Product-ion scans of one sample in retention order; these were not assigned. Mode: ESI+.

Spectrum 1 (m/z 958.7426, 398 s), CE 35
picco 939.0940: 909; picco 673.1342: 907; picco 639.6552: 949; picco 520.0864: 925; picco 495.8128: 782; picco 442.7085: 789; picco 353.7393: 999; picco 284.1215: 887;
picco 258.8744: 801; picco 226.8776: 874; picco 219.1756: 843; picco 196.9618: 692; picco 195.8524: 763; picco 191.9223: 783; picco 146.8743: 710; picco 139.1451: 607;
picco 127.8415: 597; picco 126.0798: 637

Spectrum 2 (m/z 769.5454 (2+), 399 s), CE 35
picco 1272.6958: 172; picco 1098.8612: 154; picco 1004.6237: 201; picco 789.0533: 157; picco 383.9691: 124; picco 257.3254: 128; picco 232.3068: 137; picco 231.5372: 132;
picco 221.1383: 206; picco 217.6051: 140; picco 211.9630: 130; picco 209.8275: 137; picco 201.1144: 122; picco 198.7474: 126; picco 192.9165: 126; picco 187.4821: 117;
picco 177.1115: 415; picco 173.4655: 718; picco 173.4557: 659; picco 155.9627: 119; picco 141.7927: 115; picco 137.7139: 105; picco 133.0855: 999

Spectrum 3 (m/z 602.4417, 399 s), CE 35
picco 584.5951: 581; picco 579.1993: 339; picco 557.2793: 464; picco 493.3567: 330; picco 372.7012: 359; picco 177.1116: 455; picco 167.8885: 363; picco 133.0856: 564;
picco 89.0595: 999

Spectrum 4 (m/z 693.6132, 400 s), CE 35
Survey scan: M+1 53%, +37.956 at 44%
picco 693.6136: 999; picco 627.8068: 34; picco 552.5338: 51; picco 383.3315: 37; picco 380.3151: 34; picco 358.8574: 31; picco 352.2846: 239; picco 326.8771: 27;
picco 212.8146: 30; picco 185.0758: 44; picco 184.0727: 180; picco 119.0436: 33; picco 116.0703: 96

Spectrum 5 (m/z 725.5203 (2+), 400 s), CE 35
picco 1170.8469: 92; picco 1126.8336: 115; picco 727.0263: 155; picco 686.0853: 99; picco 574.3446: 76; picco 415.2572: 88; picco 400.7632: 68; picco 400.1128: 64;
picco 398.7451: 79; picco 386.3730: 74; picco 309.1905: 94; picco 300.2118: 67; picco 235.5584: 76; picco 221.1377: 135; picco 199.1247: 121; picco 184.9431: 64;
picco 178.1154: 94; picco 178.0151: 59; picco 177.1119: 332; picco 173.4588: 999; picco 161.1167: 80; picco 148.9962: 61; picco 146.3970: 60; picco 134.0887: 67;
picco 133.0855: 653

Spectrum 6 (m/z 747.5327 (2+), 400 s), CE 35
picco 1495.1545: 120; picco 851.6481: 101; picco 749.5344: 262; picco 749.0400: 125; picco 731.5353: 148; picco 522.6343: 102; picco 498.3771: 121; picco 449.3471: 97;
picco 406.7676: 95; picco 354.2182: 109; picco 341.3419: 123; picco 321.9203: 102; picco 269.3678: 85; picco 236.1491: 130; picco 228.5150: 80; picco 224.6051: 85;
picco 221.1384: 102; picco 216.2689: 85; picco 199.1252: 130; picco 182.3922: 94; picco 177.1117: 531; picco 173.4649: 797; picco 173.4553: 447; picco 152.5511: 73;
picco 134.0890: 218; picco 133.0856: 999; picco 131.0699: 72; picco 129.3156: 64

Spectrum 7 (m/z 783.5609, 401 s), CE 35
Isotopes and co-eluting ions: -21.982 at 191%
picco 717.5471: 30; picco 515.6667: 33; picco 427.4273: 31; picco 225.2258: 28; picco 195.1660: 28; picco 189.9269: 25; picco 184.0731: 999; picco 124.9994: 33;
picco 110.1254: 16; picco 108.9459: 19; picco 89.0594: 27; picco 86.0962: 57

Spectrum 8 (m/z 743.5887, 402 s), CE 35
picco 725.5797: 430; picco 681.3821: 272; picco 563.5236: 827; picco 545.5122: 999; picco 439.1490: 239; picco 382.6673: 244; picco 277.2717: 885; picco 276.2681: 842;
picco 258.2283: 223; picco 223.1502: 195; picco 168.0443: 171; picco 157.8374: 169; picco 157.1096: 175; picco 126.9641: 159; picco 114.8673: 144; picco 112.9821: 124

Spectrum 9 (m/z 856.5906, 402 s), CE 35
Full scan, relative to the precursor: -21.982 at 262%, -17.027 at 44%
picco 579.5339: 999; picco 528.9127: 22; picco 442.2936: 22; picco 388.9858: 23; picco 334.1116: 24; picco 262.9396: 22; picco 258.0082: 23; picco 252.2387: 22;
picco 206.7767: 21; picco 155.0389: 19; picco 139.9601: 19; picco 123.1164: 19; picco 109.1009: 21; picco 97.1008: 15; picco 95.0851: 33; picco 92.0602: 11

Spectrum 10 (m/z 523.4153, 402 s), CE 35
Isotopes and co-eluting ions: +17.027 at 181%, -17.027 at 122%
picco 523.4152: 999; picco 453.1575: 175; picco 364.9412: 180; picco 251.3055: 142; picco 245.1165: 186; picco 133.0854: 344; picco 89.0597: 188; picco 87.9365: 199;
picco 85.1008: 155; picco 83.0851: 269; picco 73.9092: 171; picco 71.0853: 294

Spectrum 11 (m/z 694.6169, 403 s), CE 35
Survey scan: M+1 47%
picco 694.6141: 999; picco 299.1002: 126; picco 239.9336: 110; picco 184.0727: 155; picco 178.0868: 109; picco 133.0857: 195; picco 89.0595: 221; picco 82.0590: 110;
picco 80.0845: 134

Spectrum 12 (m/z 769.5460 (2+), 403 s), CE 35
picco 1345.9539: 89; picco 1344.9595: 76; picco 1301.9275: 103; picco 1257.9042: 77; picco 1213.8678: 84; picco 1212.8759: 64; picco 1180.7175: 77; picco 1168.8463: 73;
picco 1136.6963: 59; picco 1124.8259: 78; picco 1092.6655: 59; picco 1048.6381: 56; picco 1004.6144: 67; picco 960.5921: 82; picco 948.7231: 57; picco 917.5650: 56;
picco 769.5479: 275; picco 761.5336: 199; picco 385.3675: 136; picco 353.2171: 96; picco 341.3410: 203; picco 327.2010: 58; picco 309.1905: 109; picco 297.3146: 58;
picco 283.1744: 76; picco 265.1640: 98; picco 229.6507: 55; picco 221.6391: 67; picco 221.1379: 326; picco 207.6384: 88; picco 199.1249: 151; picco 177.1117: 498;
picco 175.0963: 64; picco 173.4588: 472; picco 133.0855: 999; picco 131.0699: 95

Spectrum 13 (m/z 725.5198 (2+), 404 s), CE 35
picco 1214.8701: 135; picco 916.5629: 132; picco 843.7781: 117; picco 812.7395: 147; picco 727.5644: 119; picco 727.0220: 133; picco 438.6851: 106; picco 341.3414: 119;
picco 333.7010: 121; picco 309.1897: 115; picco 308.6650: 106; picco 267.5038: 106; picco 227.3424: 104; picco 222.1807: 118; picco 221.1378: 180; picco 177.1118: 515;
picco 174.1225: 85; picco 173.4600: 999; picco 144.5976: 90; picco 134.0888: 144; picco 133.0855: 966; picco 128.0419: 79

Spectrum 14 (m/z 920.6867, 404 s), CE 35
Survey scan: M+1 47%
picco 862.5994: 935; picco 436.8292: 999; picco 430.8702: 841; picco 371.9600: 773; picco 367.2604: 783; picco 361.3882: 869; picco 359.8041: 838; picco 327.7224: 880;
picco 291.2049: 771; picco 203.1433: 682; picco 168.8670: 652; picco 167.0546: 695; picco 162.0231: 747; picco 133.0855: 944; picco 117.0918: 570

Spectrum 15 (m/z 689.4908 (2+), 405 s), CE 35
picco 691.5220: 39; picco 691.4557: 11; picco 576.5051: 26; picco 550.4901: 999; picco 549.4870: 74; picco 173.4606: 94; picco 135.1164: 10

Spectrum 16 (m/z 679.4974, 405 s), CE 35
picco 679.4975: 999; picco 429.6771: 100; picco 314.6884: 88; picco 311.9609: 86; picco 301.7538: 98; picco 294.2149: 92; picco 281.0856: 88; picco 241.2159: 103;
picco 152.0564: 757; picco 147.1865: 97; picco 79.0530: 96

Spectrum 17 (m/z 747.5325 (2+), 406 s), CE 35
picco 1260.1385: 101; picco 739.0177: 118; picco 612.4828: 97; picco 422.0046: 116; picco 361.0302: 86; picco 352.9964: 81; picco 341.3398: 137; picco 308.1802: 89;
picco 243.1508: 128; picco 230.6475: 86; picco 221.1382: 151; picco 184.0729: 277; picco 177.1118: 320; picco 175.0962: 97; picco 173.4638: 999; picco 173.4546: 312;
picco 152.0495: 74; picco 143.4413: 68; picco 143.3778: 62; picco 139.8989: 72; picco 133.0856: 797; picco 129.5368: 67

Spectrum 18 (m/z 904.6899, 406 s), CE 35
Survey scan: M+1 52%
picco 888.6729: 296; picco 718.9579: 270; picco 638.2155: 230; picco 536.7177: 249; picco 437.8768: 245; picco 428.7912: 270; picco 342.3482: 242; picco 313.2807: 252;
picco 309.8485: 269; picco 297.3640: 235; picco 236.0425: 216; picco 221.1378: 290; picco 180.0429: 198; picco 177.8319: 202; picco 177.1116: 333; picco 133.0856: 999;
picco 122.0935: 170; picco 102.9429: 137; picco 95.9146: 128

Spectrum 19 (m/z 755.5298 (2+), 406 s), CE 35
picco 1481.2874: 81; picco 1142.8298: 85; picco 1044.7534: 88; picco 1003.6213: 83; picco 748.0198: 172; picco 747.5182: 108; picco 412.6359: 80; picco 403.8687: 77;
picco 315.3689: 72; picco 313.3101: 99; picco 253.1381: 66; picco 221.1380: 141; picco 219.1216: 68; picco 217.4584: 65; picco 209.1774: 69; picco 184.0729: 210;
picco 177.1117: 398; picco 173.4668: 370; picco 173.4573: 999; picco 139.5127: 71; picco 134.0893: 55; picco 133.0854: 628; picco 128.1819: 64

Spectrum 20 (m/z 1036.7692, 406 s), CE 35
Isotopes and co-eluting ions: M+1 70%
picco 1020.7491: 638; picco 714.9495: 612; picco 597.3586: 536; picco 441.8591: 496; picco 361.2444: 492; picco 178.8481: 468; picco 164.1907: 416; picco 163.0682: 443;
picco 133.0854: 999; picco 105.9654: 330

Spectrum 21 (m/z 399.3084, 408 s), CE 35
picco 399.3080: 999; picco 331.8458: 131; picco 296.2941: 218; picco 132.8897: 105; picco 129.0546: 171

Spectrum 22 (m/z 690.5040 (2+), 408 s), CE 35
picco 690.5129: 30; picco 549.4865: 999; picco 280.2629: 13; picco 237.2208: 21; picco 173.4636: 45; picco 173.4543: 10; picco 133.0854: 33

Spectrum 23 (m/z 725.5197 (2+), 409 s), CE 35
picco 1213.8749: 134; picco 1169.8533: 123; picco 1168.8534: 93; picco 1098.2987: 81; picco 1096.7739: 80; picco 746.6497: 89; picco 725.5140: 164; picco 717.5089: 152;
picco 714.8702: 78; picco 608.5668: 93; picco 415.2392: 75; picco 341.3413: 169; picco 281.3019: 65; picco 275.5405: 78; picco 265.1642: 119; picco 253.2896: 75;
picco 221.1379: 315; picco 199.1246: 168; picco 177.8000: 63; picco 177.1117: 380; picco 176.4492: 65; picco 173.4619: 999; picco 134.6334: 54; picco 133.0855: 949

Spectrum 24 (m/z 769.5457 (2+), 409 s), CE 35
picco 1169.8389: 99; picco 1168.8485: 134; picco 1013.0043: 96; picco 960.5975: 138; picco 828.5153: 148; picco 769.5446: 240; picco 761.5298: 106; picco 717.2378: 92;
picco 699.2070: 91; picco 628.9100: 92; picco 428.2596: 99; picco 341.3415: 169; picco 325.7673: 88; picco 322.8786: 97; picco 309.1899: 165; picco 265.1632: 111;
picco 244.3818: 86; picco 221.1381: 284; picco 216.9730: 86; picco 212.7962: 86; picco 199.1247: 166; picco 182.0546: 87; picco 177.1117: 498; picco 175.0959: 92;
picco 173.4627: 631; picco 173.4537: 153; picco 161.1164: 105; picco 147.3841: 89; picco 147.3757: 126; picco 147.3649: 169; picco 147.3549: 259; picco 147.3439: 121;
picco 147.3357: 105; picco 147.2887: 83; picco 134.0888: 83; picco 133.0856: 999

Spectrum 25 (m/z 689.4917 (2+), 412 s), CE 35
picco 917.5675: 11; picco 681.4792: 12; picco 585.4283: 23; picco 575.5029: 39; picco 549.4868: 999; picco 549.4351: 11; picco 313.3087: 12; picco 313.2749: 12;
picco 311.2569: 10; picco 280.2631: 17; picco 239.2361: 13; picco 237.2204: 15; picco 221.1375: 16; picco 177.1116: 53; picco 173.4655: 39; picco 173.4558: 34;
picco 134.0889: 15; picco 133.0854: 90; picco 121.1008: 11

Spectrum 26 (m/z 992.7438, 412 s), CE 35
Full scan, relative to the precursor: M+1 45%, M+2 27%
picco 976.7198: 691; picco 660.9166: 479; picco 351.8241: 437; picco 221.1378: 444; picco 177.1118: 656; picco 133.0856: 999; picco 110.9101: 302

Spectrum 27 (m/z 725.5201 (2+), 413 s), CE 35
picco 819.8998: 110; picco 708.5752: 192; picco 264.2682: 434; picco 223.6739: 98; picco 217.7034: 96; picco 216.6994: 83; picco 177.1118: 250; picco 173.4600: 999;
picco 170.2883: 74; picco 163.0511: 68; picco 133.0854: 442

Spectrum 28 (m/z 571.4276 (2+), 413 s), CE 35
picco 1135.3691: 138; picco 1116.9561: 109; picco 797.8008: 99; picco 781.8646: 111; picco 573.3618: 293; picco 555.5147: 191; picco 555.4359: 393; picco 555.3481: 107;
picco 554.5128: 879; picco 536.5049: 165; picco 532.3976: 108; picco 511.5206: 108; picco 373.2335: 208; picco 372.2298: 210; picco 371.4289: 109; picco 371.2278: 209;
picco 300.2888: 235; picco 285.3243: 102; picco 282.2789: 335; picco 264.2680: 172; picco 247.0245: 96; picco 246.0658: 99; picco 223.3043: 104; picco 221.1378: 104;
picco 217.1900: 121; picco 177.1117: 399; picco 173.4673: 144; picco 173.4580: 633; picco 154.3488: 91; picco 147.3776: 135; picco 147.3671: 148; picco 147.3576: 322;
picco 147.3472: 176; picco 147.3386: 107; picco 134.0888: 294; picco 133.0855: 999

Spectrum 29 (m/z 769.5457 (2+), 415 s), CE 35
picco 1249.0908: 77; picco 1213.8646: 92; picco 1212.8663: 104; picco 1203.2047: 81; picco 961.5995: 71; picco 769.5463: 200; picco 673.9045: 74; picco 385.3678: 109;
picco 372.0376: 70; picco 353.2147: 94; picco 351.1095: 69; picco 332.1789: 62; picco 283.1742: 105; picco 265.1645: 83; picco 241.8568: 74; picco 233.4014: 82;
picco 221.5236: 56; picco 221.1378: 230; picco 211.5564: 65; picco 199.1930: 54; picco 199.1252: 79; picco 178.1147: 55; picco 177.1117: 445; picco 177.1039: 64;
picco 173.4633: 753; picco 168.4396: 57; picco 147.9043: 50; picco 142.2912: 52; picco 140.5504: 51; picco 135.8674: 55; picco 133.0855: 999; picco 131.4956: 49;
picco 131.0699: 76

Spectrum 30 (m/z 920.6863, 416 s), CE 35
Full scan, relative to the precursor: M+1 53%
picco 732.0506: 569; picco 226.0368: 501; picco 177.1122: 639; picco 133.0855: 999; picco 113.1007: 372

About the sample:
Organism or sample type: Homo sapiens
Acquired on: Obitrap ID-X Tribrid
Run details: material: tibial bone; method: reversed-phase C18, positive ESI, lipidomics; time: 219 days post-mortem; clinical group: deceased body donor; decomposition stage: Skeletonised
Project: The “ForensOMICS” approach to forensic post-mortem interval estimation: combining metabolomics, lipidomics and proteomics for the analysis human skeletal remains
